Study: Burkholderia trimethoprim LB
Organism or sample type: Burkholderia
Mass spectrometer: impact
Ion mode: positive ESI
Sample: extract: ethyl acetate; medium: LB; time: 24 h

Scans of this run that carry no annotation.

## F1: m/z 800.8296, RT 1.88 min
strong (>30%): 280.0971
medium (5-30%): 281.1017 283.1055 345.0759 410.1542 540.2117 540.7129 541.2144
weak (<5%): 261.1259 410.6569

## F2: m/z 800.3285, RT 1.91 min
strong (>30%): 280.0974 540.2137
medium (5-30%): 281.1026 345.0762 410.1530 410.6553 540.7144 541.2144
weak (<5%): 283.1052

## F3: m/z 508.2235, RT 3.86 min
strong (>30%): 264.1020 267.1101
medium (5-30%): 245.1303 265.1076 386.1613

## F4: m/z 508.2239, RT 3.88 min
strong (>30%): 264.1023 267.1108
medium (5-30%): 265.1057 291.1450 386.1632
weak (<5%): 245.1284

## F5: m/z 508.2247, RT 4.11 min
strong (>30%): 264.1015 267.1100
weak (<5%): 386.1621

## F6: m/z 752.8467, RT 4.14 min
strong (>30%): 264.1017
medium (5-30%): 265.1046 386.1626 386.6630 508.2207 508.7214
weak (<5%): 509.2248

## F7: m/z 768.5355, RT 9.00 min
strong (>30%): 376.2583 393.2845 398.2403
medium (5-30%): 377.2616 394.2875 395.2313 582.8563
weak (<5%): 583.3588

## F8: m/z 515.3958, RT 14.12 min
strong (>30%): 231.1433 350.2575 350.7591 515.3953
medium (5-30%): 85.1009 112.0278 131.0011 197.0820 223.0493 295.1943 313.2054 331.2168 351.2609 387.2425

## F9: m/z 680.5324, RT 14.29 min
strong (>30%): 350.2573 353.2662 515.3942
medium (5-30%): 231.1435 350.7603 354.2698 515.8963 516.3984
weak (<5%): 351.2601

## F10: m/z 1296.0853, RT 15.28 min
strong (>30%): 659.2858 660.2900 1296.0844
medium (5-30%): 637.3039 638.3073 661.2928 974.9540 975.4534 977.4333 977.9362 978.4370 1293.0858 1293.5985 1294.1039

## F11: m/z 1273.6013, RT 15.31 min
strong (>30%): 637.3046 638.3077 1273.6003
medium (5-30%): 581.2422 639.3117
weak (<5%): 582.2457

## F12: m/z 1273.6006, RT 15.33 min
strong (>30%): 637.3062 638.3090 1273.6018
medium (5-30%): 581.2441 639.3124
weak (<5%): 582.2458

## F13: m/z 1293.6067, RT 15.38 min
strong (>30%): 659.2861
medium (5-30%): 637.3048 638.3090 660.2899 974.9550 975.4538 977.4340 977.9332 978.4361 1293.5977
weak (<5%): 654.3307 659.7852 661.2937 975.9593

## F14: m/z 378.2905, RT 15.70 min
strong (>30%): 378.2881
medium (5-30%): 131.0012 267.2684 323.2244 341.3051 376.2596

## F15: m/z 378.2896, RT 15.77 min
strong (>30%): 267.2678 341.3063 378.2894
medium (5-30%): 85.1018 95.0855 112.0289 131.0013 323.2250 342.3101

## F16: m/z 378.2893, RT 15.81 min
strong (>30%): 341.3069 378.2891
medium (5-30%): 112.0283 131.0027 267.2699 376.2598

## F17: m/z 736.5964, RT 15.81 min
strong (>30%): 381.2989
medium (5-30%): 378.2906 378.7922 382.3027 557.4425 557.9437
weak (<5%): 379.2946 558.4468

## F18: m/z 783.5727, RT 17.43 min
strong (>30%): 393.2973 413.2662
medium (5-30%): 301.1402 394.3008 414.2694
weak (<5%): 195.0037
